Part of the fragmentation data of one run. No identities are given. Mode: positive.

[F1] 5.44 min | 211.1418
98.0545 = 0.19; 114.0840 = 0.03; 137.0630 = 0.03
139.0458 = 0.03; 153.0663 = 0.05; 154.0719 = 0.04
155.0729 = 0.05; 155.1513 = 0.05; 183.1528 = 0.07
187.1054 = 0.05; 193.0492 = 0.05; 201.9586 = 0.02
211.1409 = 1.00

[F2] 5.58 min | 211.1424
84.9321 = 0.06; 86.0895 = 0.18; 86.9485 = 0.05
98.0480 = 0.17; 105.0293 = 0.05; 134.0038 = 0.05
138.1110 = 0.07; 139.0698 = 0.07; 152.0650 = 0.04
154.0638 = 0.04; 155.1517 = 0.05; 164.9281 = 0.09
171.1052 = 0.04; 183.1492 = 0.06; 188.9350 = 0.05
211.1410 = 1.00

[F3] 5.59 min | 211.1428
86.0869 = 0.07; 97.0621 = 0.09; 114.0873 = 0.05
117.9473 = 0.06; 136.1228 = 0.08; 141.0089 = 0.06
154.0707 = 0.11; 155.0676 = 0.07; 167.1466 = 0.05
170.0744 = 0.08; 183.1469 = 0.13; 211.1414 = 1.00

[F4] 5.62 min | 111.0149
78.9911 = 0.26; 87.9971 = 0.16; 88.9951 = 0.15
97.0023 = 0.54; 97.9859 = 0.21; 98.0023 = 0.55
101.0061 = 0.25; 105.0065 = 0.26; 106.0072 = 1.00
107.0902 = 0.25

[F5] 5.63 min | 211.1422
86.0879 = 0.16; 98.0531 = 0.27; 121.0220 = 0.09
127.1059 = 0.07; 134.0752 = 0.09; 138.1236 = 0.10
166.9886 = 0.09; 167.1497 = 0.05; 183.1281 = 0.05
194.1074 = 0.04; 197.9425 = 0.07; 211.1413 = 1.00

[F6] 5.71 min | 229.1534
115.9552 = 0.06; 116.0820 = 0.05; 126.0534 = 0.05
132.0899 = 0.05; 157.1037 = 0.04; 163.9647 = 0.03
167.9537 = 0.06; 175.9741 = 0.03; 181.0949 = 0.18
183.1444 = 0.11; 185.1039 = 0.05; 186.9797 = 0.02
204.8938 = 0.03; 208.1173 = 0.04; 211.1125 = 0.05
225.0157 = 0.06; 229.1524 = 1.00

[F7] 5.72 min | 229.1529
80.9432 = 0.06; 87.0484 = 0.03; 95.0472 = 0.04
110.0663 = 0.04; 113.1000 = 0.04; 115.0826 = 0.04
125.0652 = 0.05; 129.1000 = 0.06; 131.0031 = 0.07
142.0860 = 0.03; 152.0696 = 0.04; 169.0932 = 0.05
181.0717 = 0.03; 181.0928 = 0.04; 183.1394 = 0.10
188.1109 = 0.03; 197.1229 = 0.06; 202.9401 = 0.04
205.0792 = 0.05; 211.9239 = 0.03; 215.0280 = 0.03
229.1530 = 1.00

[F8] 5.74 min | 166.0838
84.9525 = 0.21; 102.9634 = 0.15; 103.0445 = 0.17
104.0573 = 0.04; 120.0758 = 1.00; 125.9816 = 0.13
133.0320 = 0.10; 138.9873 = 0.11; 139.1154 = 0.24
146.9911 = 0.09; 149.0546 = 0.19; 166.0823 = 0.39

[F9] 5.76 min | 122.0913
79.0458 = 0.07; 91.0486 = 0.03; 105.0634 = 1.00
106.0677 = 0.03; 106.0807 = 0.03; 116.9726 = 0.02
122.0914 = 0.23

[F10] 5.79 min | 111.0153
87.0354 = 0.08; 87.9967 = 0.21; 88.0162 = 0.04
89.0267 = 0.04; 89.0639 = 0.06; 89.1082 = 0.06
97.0032 = 1.00; 98.0009 = 0.44; 99.0054 = 0.10
106.0101 = 0.34; 107.0091 = 0.10

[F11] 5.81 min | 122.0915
79.0435 = 0.19; 80.0419 = 0.04; 103.0464 = 0.06
105.0641 = 1.00; 107.0050 = 0.03; 116.9745 = 0.07
122.0925 = 0.12

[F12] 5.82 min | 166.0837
79.0381 = 0.08; 84.9528 = 0.12; 102.9593 = 0.05
103.0469 = 0.07; 120.0330 = 0.11; 120.0757 = 1.00
121.0759 = 0.10; 125.1035 = 0.05; 125.9828 = 0.06
131.0448 = 0.09; 149.0517 = 0.08; 161.9999 = 0.06
166.0829 = 0.19

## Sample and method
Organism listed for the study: Homo sapiens
Mass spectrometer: maXis
Strain: Staphylococcus epidermidis M23864:W2
Method: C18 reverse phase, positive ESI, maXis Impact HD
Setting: aerobic
Medium: tryptic soy broth
Extract: SPE, 100% methanol elution
Material: culture supernatant
Dataset: HMP cultures full set
